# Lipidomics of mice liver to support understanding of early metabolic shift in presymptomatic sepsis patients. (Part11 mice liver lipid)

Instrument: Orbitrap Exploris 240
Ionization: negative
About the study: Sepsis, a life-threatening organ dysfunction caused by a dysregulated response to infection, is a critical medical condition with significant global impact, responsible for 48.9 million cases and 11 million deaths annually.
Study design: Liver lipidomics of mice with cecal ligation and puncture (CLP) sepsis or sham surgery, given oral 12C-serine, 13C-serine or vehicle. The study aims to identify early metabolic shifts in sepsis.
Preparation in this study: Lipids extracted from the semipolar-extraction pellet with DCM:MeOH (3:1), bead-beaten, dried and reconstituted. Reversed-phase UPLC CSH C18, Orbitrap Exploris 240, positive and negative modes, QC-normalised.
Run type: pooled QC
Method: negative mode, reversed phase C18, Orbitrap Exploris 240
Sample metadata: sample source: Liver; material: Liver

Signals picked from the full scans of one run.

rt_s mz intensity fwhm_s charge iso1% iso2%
379 797.165 1.2e7 9 1 66 -
379 893.155 3.3e6 7 1 86 70
379 727.108 3.2e6 7 1 68 73
379 894.547 2.1e6 8 1 63 14
380 818.066 2.6e6 9 - - -
380 817.157 5.8e6 7 1 74 60
380 820.064 2.6e6 9 - - -
382 933.125 2.0e6 10 1 64 59
384 712.492 1.7e6 7 1 47 -
384 206.973 2.5e6 10 1 6 -
389 755.174 2.5e6 9 1 70 61
390 799.139 3.0e7 8 1 70 55
390 808.037 3.4e6 7 1 64 -
390 724.144 2.1e6 8 - - -
391 818.066 7.2e6 8 1 75 86
391 746.168 7.1e6 9 1 64 59
391 810.035 4.1e6 7 1 54 42
391 762.507 3.5e6 6 1 59 18
391 829.095 3.3e6 10 - - -
391 639.127 3.3e7 8 1 57 40
391 719.149 1.9e7 9 1 70 81
391 202.079 1.1e7 7 1 10 -
391 203.087 2.9e6 7 - - -
391 595.183 1.6e6 6 - - -
392 593.122 5.2e8 8 1 57 42
392 683.172 8.5e7 8 1 66 51
392 521.082 5.3e6 7 1 42 31
392 828.095 3.8e6 11 - - -
392 661.109 2.7e6 7 - - -
392 662.110 1.9e6 6 1 62 -
393 830.093 2.4e6 10 - - -
393 800.544 3.2e6 7 1 38 -
393 594.060 2.5e6 8 - - -
393 595.071 1.8e6 6 - - -
393 595.058 1.7e6 7 - - -
393 751.159 1.6e6 8 1 70 59
394 593.098 5.1e6 3 - - -
394 593.060 3.5e6 8 - - -
394 595.095 3.3e6 3 - - -
394 567.089 1.7e6 8 - - -
394 611.132 1.6e6 6 1 46 -
395 797.165 8.3e6 11 1 67 -
397 546.189 2.5e6 6 1 33 102
399 591.329 1.8e6 6 1 31 -
402 206.973 7.4e6 29 1 5 2
404 747.565 3.5e6 7 1 51 14
404 939.161 5.4e6 7 1 85 79
404 239.060 2.1e6 14 - - -
405 817.157 8.9e6 6 1 76 65
405 727.107 4.7e6 6 1 71 53
405 878.215 2.1e6 9 1 80 42
405 223.028 1.6e6 14 - - -
406 877.214 2.2e6 10 - - -
407 850.560 7.6e7 8 1 53 17
407 738.507 4.2e6 8 1 43 14
408 918.547 3.8e6 12 1 58 19
408 980.517 2.1e6 11 - - -
410 893.155 1.5e7 10 1 86 75
410 803.105 4.9e6 8 1 81 69
414 1007.148 1.7e6 7 1 86 94
418 210.950 1.8e6 17 - - -
419 876.575 1.1e7 10 1 55 17
421 834.529 4.7e6 8 1 57 19
429 887.193 1.1e7 7 1 72 57
429 896.089 1.6e6 7 1 65 105
429 776.544 3.6e6 8 1 46 14
433 817.158 2.2e6 7 1 79 65
433 953.537 1.6e6 7 1 49 19
434 885.549 4.1e7 8 1 53 16
438 826.560 4.9e7 10 1 50 15
438 762.508 6.9e7 9 1 49 14
441 830.494 2.1e6 12 1 50 17
442 894.547 1.9e6 14 1 52 -
448 903.152 3.9e6 5 1 76 61
448 896.186 2.6e6 5 1 73 74
448 852.575 1.3e7 10 1 56 16
448 869.165 8.2e6 7 1 75 93
448 947.181 7.6e6 7 1 78 69
449 932.105 1.9e7 3 1 79 65
449 962.079 1.6e6 3 - - -
450 788.523 1.9e7 9 1 51 16
450 810.528 3.7e6 8 1 51 19
450 861.549 1.6e6 7 1 49 25
451 743.139 2.2e8 8 1 71 60
451 833.189 1.8e7 8 1 79 67
451 815.178 4.5e6 8 1 80 -
452 202.079 4.5e6 12 - - -
453 817.156 1.4e7 7 1 78 63
453 789.144 1.2e7 8 1 71 59
453 727.108 7.3e6 6 1 71 59
453 803.196 1.3e7 7 1 73 60
456 802.560 1.1e8 10 1 49 14
456 757.191 1.9e6 8 1 70 71
458 595.101 3.2e7 7 1 56 41
458 713.146 1.0e7 7 1 63 48
459 667.141 8.2e7 7 1 63 49
459 870.547 4.9e6 13 1 48 15
459 593.122 2.8e6 8 1 52 -
459 932.517 2.2e6 14 1 47 -
459 505.051 2.0e6 7 1 44 32
459 871.184 1.6e6 9 1 77 -
461 902.113 2.3e6 6 1 78 57
461 873.157 3.4e6 7 1 80 62
464 206.973 5.4e6 20 1 5 -
466 843.167 2.2e6 7 1 77 53
470 828.576 2.0e7 12 1 51 15
470 743.139 1.4e7 7 1 71 58
470 833.189 4.3e6 7 1 80 65
470 567.088 3.8e6 7 1 47 37
470 738.508 3.7e7 9 1 48 13
470 879.194 2.9e6 7 1 81 69
470 521.082 2.4e6 7 1 43 34
470 893.155 2.2e6 8 1 74 64
472 806.495 2.7e6 10 1 48 14
476 1040.122 2.0e6 8 1 78 103
478 1022.198 1.4e7 13 1 87 -
480 1021.197 1.6e7 13 - - -
480 224.027 3.6e6 8 1 16 -
480 1032.091 1.7e6 17 1 66 -
481 313.078 7.1e7 8 1 23 15
481 223.028 3.0e7 8 - - -
481 297.047 8.9e6 8 - - -
481 1024.196 7.7e6 14 1 51 -
481 241.056 4.5e6 8 - - -
481 977.230 2.7e6 9 - - -
481 298.047 2.0e6 8 - - -
482 951.234 1.9e8 8 1 91 81
482 239.060 4.7e7 8 - - -
482 943.204 1.5e7 9 1 64 40
482 941.206 1.2e7 10 - - -
482 942.206 1.2e7 10 - - -
482 387.097 8.4e6 8 1 31 17
482 968.224 4.6e6 10 1 90 83
482 978.231 3.1e6 8 1 77 48
482 1020.223 2.0e6 10 - - -
482 1019.222 1.9e6 11 - - -
482 240.059 7.0e6 7 1 9 8
482 225.025 3.3e6 7 - - -
483 461.116 5.2e6 7 1 40 27
483 669.119 1.8e6 8 1 62 -
483 1026.196 1.6e6 13 1 50 -
483 507.121 2.4e6 8 1 43 26
484 202.079 4.3e6 15 - - -
484 832.510 2.5e6 10 1 48 18
485 764.523 2.9e7 10 1 47 13
486 887.565 1.6e6 8 1 49 19
488 815.178 5.3e6 9 1 75 65
489 743.139 2.0e8 9 1 71 60
489 869.165 9.9e6 10 - - -
489 797.603 2.4e6 9 1 55 17
489 833.189 2.0e7 10 1 80 70
489 789.144 1.6e7 8 1 74 60
489 871.163 9.8e6 10 1 68 -
489 896.185 3.4e6 9 1 73 63
491 947.181 1.0e7 10 1 81 65
491 903.152 4.5e6 8 1 80 69
491 837.186 3.6e6 9 - - -
491 932.105 2.4e6 8 1 90 73
491 714.508 2.5e7 9 1 46 13
491 870.166 8.0e6 10 - - -
491 873.161 4.1e6 14 1 49 -
492 828.576 9.3e6 10 1 52 -
492 567.088 7.5e6 8 1 47 32
493 521.082 3.5e6 8 1 51 35
493 782.495 1.9e6 10 1 53 -
495 667.141 6.8e6 8 1 61 48
497 746.512 1.8e6 9 1 53 14
507 740.523 1.4e7 11 1 46 13
521 764.523 1.6e6 15 1 49 -
537 722.513 2.6e6 9 1 47 13
538 1085.128 3.3e6 12 1 103 104
542 878.591 2.1e7 10 1 56 17
542 817.158 1.2e7 8 1 74 66
542 1021.199 2.2e6 12 1 93 83
542 946.578 2.2e6 11 1 61 20
542 727.107 5.0e6 8 1 68 54
542 907.207 3.0e6 8 1 83 77
542 1026.160 2.1e6 9 1 103 65
542 1025.156 2.0e6 10 - - -
547 206.973 5.2e6 89 - - -
548 778.560 4.2e6 10 1 44 12
566 872.563 3.2e6 14 - - -
566 1085.128 2.1e6 10 - - -
567 804.576 3.5e7 12 1 49 13
567 1086.129 2.3e6 10 1 92 65
567 934.533 1.8e6 14 1 52 18
569 727.107 5.8e6 10 1 68 55
569 873.566 1.7e6 14 - - -
570 907.207 4.5e6 11 1 87 77
570 817.157 1.4e7 11 1 78 70
571 961.212 7.9e6 11 1 78 66
573 1021.200 2.8e6 12 1 86 76
573 943.184 2.1e6 10 1 79 106
573 977.171 1.8e6 9 1 77 71
580 582.510 6.3e6 9 1 42 10
580 572.481 1.8e6 9 1 46 32
580 650.497 2.2e6 7 1 43 12
582 1085.128 2.9e6 9 1 97 101
583 854.591 2.8e7 12 1 53 16
583 790.539 2.5e7 11 1 52 16
